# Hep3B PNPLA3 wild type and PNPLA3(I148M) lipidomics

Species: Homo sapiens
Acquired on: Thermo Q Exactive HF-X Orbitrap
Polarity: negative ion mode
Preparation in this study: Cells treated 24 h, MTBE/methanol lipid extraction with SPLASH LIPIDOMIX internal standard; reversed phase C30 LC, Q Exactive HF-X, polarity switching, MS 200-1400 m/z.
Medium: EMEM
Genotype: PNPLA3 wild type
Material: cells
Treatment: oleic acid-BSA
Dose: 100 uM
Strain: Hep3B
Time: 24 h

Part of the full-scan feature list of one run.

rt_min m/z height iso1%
15.83 840.573 3.3e5 45
15.83 983.840 9.7e4 -
15.83 455.410 6.2e4 -
15.83 926.613 6.1e4 -
15.83 870.666 6.0e4 -
15.83 742.633 5.6e4 -
15.83 440.419 4.7e4 -
15.85 1399.865 1.5e5 67
15.85 214.478 1.4e5 -
15.85 670.599 1.1e5 -
15.85 221.154 6.6e4 -
15.85 239.129 4.5e4 -
15.86 846.600 3.1e5 48
15.86 747.573 8.8e4 -
15.86 855.661 5.9e4 -
15.86 645.149 4.2e4 -
15.88 681.579 3.1e5 39
15.88 691.568 1.9e5 44
15.88 1409.888 1.4e5 86
15.88 1234.765 1.3e5 53
15.88 738.586 1.2e5 43
15.88 750.627 6.9e4 -
15.88 302.829 5.1e4 -
15.88 241.108 4.1e4 -
15.89 654.560 3.2e5 61
15.89 778.564 1.2e5 72
15.89 367.264 7.3e4 -
15.89 742.540 5.7e4 -
15.89 457.388 4.5e4 -
15.91 782.652 2.1e5 64
15.91 746.571 1.7e5 -
15.91 818.630 1.7e5 52
15.91 1198.804 1.0e5 87
15.91 1189.766 7.1e4 76
15.91 863.647 5.5e4 -
15.92 870.622 1.9e5 73
15.92 1222.803 1.2e5 76
15.92 861.595 4.4e4 -
15.94 831.607 5.4e4 -
15.94 595.325 4.1e4 -
15.95 916.603 1.3e5 70
15.95 207.088 6.4e4 -
15.97 928.626 1.1e5 60
15.97 1644.336 7.7e4 -
15.97 885.696 7.6e4 -
15.97 983.614 5.3e4 -
15.97 761.639 4.5e4 -
15.97 1164.752 4.0e4 -
15.97 1051.600 4.0e4 -
15.98 868.644 1.7e5 47
15.98 954.642 9.6e4 -
15.98 1029.605 8.6e4 -
15.98 858.134 4.4e4 -
15.98 1013.628 4.4e4 -
15.98 872.564 4.4e4 -
16.00 1036.625 9.0e4 -
16.00 407.169 7.6e4 -
16.00 945.640 7.1e4 87
16.00 823.630 6.9e4 -
16.00 1075.885 5.1e4 -
16.00 822.636 4.9e4 -
16.01 883.691 3.9e5 55
16.01 874.629 1.5e5 46
16.01 1645.340 8.2e4 65
16.01 1618.317 5.6e4 103
16.01 816.610 4.7e4 -
16.01 900.599 4.3e4 -
16.01 1104.612 4.3e4 -
16.01 889.664 4.1e4 -
16.03 961.619 1.5e5 59
16.03 1030.608 5.7e4 -
16.03 742.574 4.5e4 -
16.03 1171.596 4.5e4 -
16.04 967.635 3.3e5 53
16.04 708.577 1.0e5 59
16.04 1097.592 6.5e4 61
16.04 955.644 5.2e4 -
16.05 821.632 1.2e5 -
16.05 640.589 1.0e5 47
16.05 1103.610 7.6e4 -
16.05 664.623 6.5e4 -
16.05 818.591 6.4e4 -
16.05 826.633 5.7e4 -
16.05 918.622 5.7e4 -
16.05 658.478 4.4e4 -
16.07 710.628 3.6e5 44
16.07 1035.622 1.5e5 -
16.07 894.660 1.2e5 60
16.07 242.994 4.8e4 -
16.07 829.592 4.3e4 -
16.08 314.112 6.5e4 -
16.08 937.675 5.4e4 -
16.10 786.603 9.4e4 55
16.10 773.643 8.8e4 30
16.12 844.607 2.5e5 56
16.13 834.622 3.2e5 49
16.13 695.595 2.8e5 37
16.13 1451.860 2.4e5 76
16.13 1337.867 9.3e4 104
16.13 1097.859 5.7e4 -
16.13 839.620 5.1e4 -
16.13 783.615 4.1e4 -
16.13 1538.351 4.0e4 92
16.13 996.614 3.9e4 -
16.14 668.576 2.9e5 48
16.14 632.599 2.6e5 46
16.14 792.583 1.4e5 60
16.14 1004.725 1.3e5 76
16.14 662.609 1.1e5 55
16.14 674.485 6.3e4 -
16.14 764.642 4.4e4 -
16.16 860.592 7.0e4 -
16.16 958.577 7.0e4 70
16.17 776.603 3.6e5 38
16.17 708.615 2.4e5 49
16.17 890.588 2.4e5 45
16.17 922.660 1.6e5 57
16.17 936.671 1.1e5 -
16.17 808.668 6.3e4 42
16.17 1055.732 4.6e4 89
16.19 1150.784 5.5e4 55
16.19 498.153 4.4e4 -
16.19 803.564 4.0e4 -
16.20 1264.773 7.0e4 115
16.20 660.594 5.3e4 -
16.23 220.877 9.0e4 -
16.23 752.602 8.9e4 -
16.23 1274.795 8.1e4 55
16.23 684.615 6.5e4 -
16.23 710.652 5.7e4 -
16.23 836.628 5.4e4 -
16.23 734.593 4.2e4 -
16.25 760.609 2.3e5 55
16.25 764.603 2.0e5 45
16.25 692.620 1.9e5 47
16.25 696.616 1.1e5 34
16.25 774.593 7.1e4 -
16.26 1307.857 7.5e4 32
16.28 224.880 6.1e4 -
16.28 232.931 5.3e4 -
16.29 222.878 1.3e5 -
16.29 300.096 1.1e5 -
16.29 778.639 7.5e4 -
16.31 868.689 9.6e4 66
16.31 941.637 4.2e4 79
16.32 704.620 2.9e5 52
16.32 927.675 2.8e5 44
16.32 912.670 7.7e4 -
16.32 1130.628 4.3e4 57
16.34 772.607 2.5e5 49
16.34 798.659 1.7e5 54
16.34 994.654 1.5e5 69
16.34 642.560 1.0e5 46
16.34 669.579 9.5e4 -
16.34 847.648 7.9e4 -
16.34 606.583 7.7e4 -
16.34 894.620 6.2e4 52
16.34 1055.621 6.0e4 73
16.34 874.664 5.3e4 57
16.34 221.878 4.9e4 -
16.34 275.076 4.2e4 -
16.35 1061.638 1.3e5 54
16.35 710.626 8.1e4 50
16.35 857.579 5.4e4 -
16.35 943.712 3.9e4 52
16.37 752.603 7.3e4 -
16.38 430.069 5.1e4 -
16.38 748.616 4.6e4 -
16.38 634.578 4.1e4 -
16.40 1034.736 2.2e5 82
16.40 1051.827 8.5e4 54
16.40 734.593 5.6e4 -
16.40 1197.612 3.9e4 -
16.41 850.632 1.3e5 49
16.43 666.605 6.2e4 -
16.43 1221.821 5.5e4 83
16.44 983.840 1.1e5 78
16.44 812.619 8.7e4 -
16.44 248.891 3.9e4 -
16.46 1316.768 2.1e5 63
16.46 555.498 1.6e5 56
16.46 583.530 1.0e5 60
16.46 831.609 9.7e4 -
16.46 667.552 8.2e4 -
16.46 710.651 7.0e4 -
16.46 1384.755 5.9e4 80
16.46 1197.786 5.6e4 74
16.46 1264.753 5.5e4 87
16.46 1044.756 4.9e4 -
16.46 277.145 4.8e4 -
16.46 332.922 4.1e4 -
16.46 426.403 4.0e4 -
16.47 293.176 3.9e5 21
16.47 1134.786 2.2e5 66
16.47 481.332 1.4e5 37
16.47 1170.766 1.3e5 62
16.47 510.497 1.0e5 23
16.47 528.470 9.6e4 -
16.47 368.961 7.9e4 -
16.47 221.154 7.1e4 -
16.47 885.706 7.0e4 -
16.47 485.420 6.3e4 41
16.47 611.562 6.3e4 -
16.47 248.887 5.9e4 -
16.47 541.483 5.7e4 -
16.47 567.536 5.3e4 -
16.47 683.539 5.0e4 -
16.47 455.411 4.9e4 -
16.47 285.207 4.2e4 -
16.47 299.259 4.0e4 -
16.49 495.478 3.4e5 34
16.49 499.435 1.8e5 37
16.49 737.576 1.6e5 44
16.49 236.105 7.9e4 -
16.49 248.945 6.6e4 -
16.49 214.475 6.6e4 -
16.49 513.451 6.4e4 -
16.49 249.033 5.6e4 -
16.49 440.419 5.5e4 -
16.49 646.615 5.4e4 -
16.49 593.588 5.2e4 48
16.49 612.564 4.8e4 -
16.49 607.604 4.7e4 -
16.49 297.243 4.6e4 -
16.49 493.463 4.1e4 -
16.50 760.608 2.8e5 54
16.50 796.668 5.4e4 -
16.52 939.680 7.5e4 59
16.52 886.707 4.5e4 -
16.54 632.599 1.6e5 46
16.54 910.659 1.6e5 61
16.54 668.578 1.4e5 45
16.54 520.910 1.3e5 -
16.54 695.596 8.2e4 49
16.55 874.701 1.8e5 40
16.55 898.700 6.6e4 80
16.55 835.682 6.3e4 -
16.57 711.560 6.3e4 52
16.57 1291.861 5.1e4 101
16.57 779.547 4.7e4 -
16.59 715.614 4.7e4 -
16.61 730.577 1.5e5 40
16.61 708.615 4.3e4 -
16.61 1166.769 4.1e4 -
16.63 824.618 1.6e5 61
16.64 756.591 3.6e5 50
16.64 843.594 1.1e5 -
16.64 719.587 8.4e4 -
16.66 288.936 6.9e4 -
16.66 629.443 5.7e4 -
16.67 624.594 2.3e5 38
16.67 673.482 1.3e5 -
16.67 796.630 9.8e4 -
16.67 848.616 9.0e4 -
16.67 858.627 8.0e4 -
16.69 666.604 1.9e5 -
16.69 728.642 1.8e5 -
16.69 692.286 1.6e5 -
16.69 687.339 9.7e4 -
16.69 242.176 7.2e4 -
16.69 553.521 5.1e4 -
16.70 1340.241 2.9e5 95
16.70 778.658 2.2e5 55
16.70 1330.211 1.7e5 75
16.70 692.966 1.5e5 -
16.70 692.297 1.4e5 -
16.70 452.923 1.2e5 -
16.70 514.893 1.0e5 -
16.70 786.601 9.2e4 -
16.70 214.477 9.1e4 -
16.70 1086.729 9.1e4 -
16.70 972.736 8.8e4 -
16.70 859.630 7.2e4 -
16.70 1165.767 6.3e4 -
16.70 372.901 6.1e4 -
16.70 302.828 5.9e4 -
16.70 313.239 5.5e4 -
16.70 1117.624 5.4e4 -
16.70 400.909 4.9e4 -
16.70 841.627 4.1e4 -
16.72 654.605 1.3e5 -
16.72 297.153 1.0e5 -
16.72 344.979 7.2e4 -
16.72 1191.782 7.1e4 76
16.72 244.900 7.0e4 -
16.72 274.977 6.0e4 -
16.72 688.957 5.8e4 -
16.72 312.172 5.2e4 -
16.72 314.112 4.7e4 -
16.72 656.884 4.4e4 -
16.72 265.148 4.3e4 -
16.72 229.906 4.0e4 -
16.73 722.590 6.6e4 -
16.73 778.559 5.5e4 -
16.75 785.653 1.6e5 55
16.75 781.609 9.5e4 -
16.75 647.466 5.9e4 -
16.75 326.188 4.2e4 -
16.76 836.617 2.5e5 58
16.76 981.650 1.5e5 53
16.76 826.678 1.1e5 49
16.76 1049.637 8.3e4 61
16.76 831.596 7.9e4 -
16.76 875.687 4.6e4 -
16.76 275.076 4.5e4 -
16.76 797.651 4.3e4 -
16.76 850.633 4.0e4 -
16.78 940.670 1.0e5 44
16.78 1059.891 9.7e4 61
16.78 699.496 4.2e4 -
16.79 1095.853 1.2e5 -
16.79 991.902 1.1e5 64
16.79 705.576 6.3e4 -
16.79 1125.850 5.7e4 85
16.79 678.549 5.4e4 -
16.81 758.607 1.5e5 55
16.81 763.604 1.1e5 -
16.81 723.593 5.7e4 57
16.81 782.611 5.2e4 -
16.81 812.585 4.8e4 -
16.82 848.686 1.2e5 -
16.82 900.651 5.5e4 -
16.84 1182.809 1.0e5 63
16.84 950.691 9.6e4 71
16.85 640.581 6.6e4 -
16.85 666.511 5.4e4 -
16.87 752.641 6.2e4 -
16.88 485.000 1.3e5 -
16.88 741.652 8.9e4 51
16.88 845.602 4.9e4 -
16.90 708.608 8.4e4 -
16.90 872.564 4.3e4 -
16.91 241.996 1.2e5 -
16.91 809.639 8.6e4 52
16.91 1085.769 6.9e4 -
16.91 249.032 3.9e4 -
16.93 796.630 5.0e4 -
16.93 764.607 5.0e4 -
16.95 894.620 1.3e5 51
16.95 843.593 1.3e5 -
16.95 824.619 6.4e4 -
16.95 782.614 6.1e4 -
16.96 1083.764 2.1e5 73
16.96 1057.748 7.1e4 73
16.96 962.608 5.6e4 67
16.98 748.608 2.2e5 50
16.98 680.620 2.0e5 41
16.98 1194.809 1.2e5 61
16.98 677.545 1.1e5 -
16.98 696.609 5.1e4 -
16.98 1028.770 4.2e4 60
16.98 844.645 4.0e4 -
16.99 706.636 3.2e5 51
16.99 774.623 2.5e5 51
16.99 778.639 6.1e4 -
16.99 697.612 4.3e4 -
17.00 300.096 1.5e5 -
17.04 874.634 3.9e5 48
17.04 649.514 9.8e4 -
17.05 920.675 6.3e4 -
17.05 861.594 4.8e4 -
17.07 810.682 2.7e5 68
17.07 873.677 1.6e5 59
17.07 992.663 1.2e5 70
17.07 848.656 1.2e5 51
17.07 1096.856 1.1e5 34
17.07 970.667 9.5e4 -
17.08 953.694 1.5e5 -
17.08 766.618 1.1e5 66
17.08 774.602 5.6e4 -
17.08 242.994 5.4e4 -
17.08 825.687 5.0e4 62
17.10 698.631 1.0e5 62
17.10 1411.903 7.4e4 77
17.12 771.640 9.8e4 51
17.12 778.611 8.7e4 63
17.12 714.624 6.6e4 -
17.13 954.698 1.1e5 46
17.13 744.596 6.0e4 -
17.13 727.600 4.8e4 -
17.13 582.881 4.7e4 -
17.14 868.605 1.0e5 46
17.14 1021.681 5.3e4 -
17.17 983.732 6.9e4 59
17.19 1009.748 2.8e5 64
17.19 848.695 5.2e4 -
17.22 723.626 6.6e4 50
17.24 668.620 2.3e5 56
17.24 736.611 1.8e5 46
17.24 889.674 1.8e5 56
17.24 696.607 9.4e4 53
17.24 781.607 8.4e4 -
17.25 872.638 1.2e5 -
17.27 747.616 1.7e5 -
17.27 982.672 5.7e4 -
17.28 888.670 3.2e5 -
17.28 815.604 1.6e5 -
17.28 918.618 9.6e4 59
17.28 1035.764 7.8e4 71
17.28 795.635 7.4e4 -
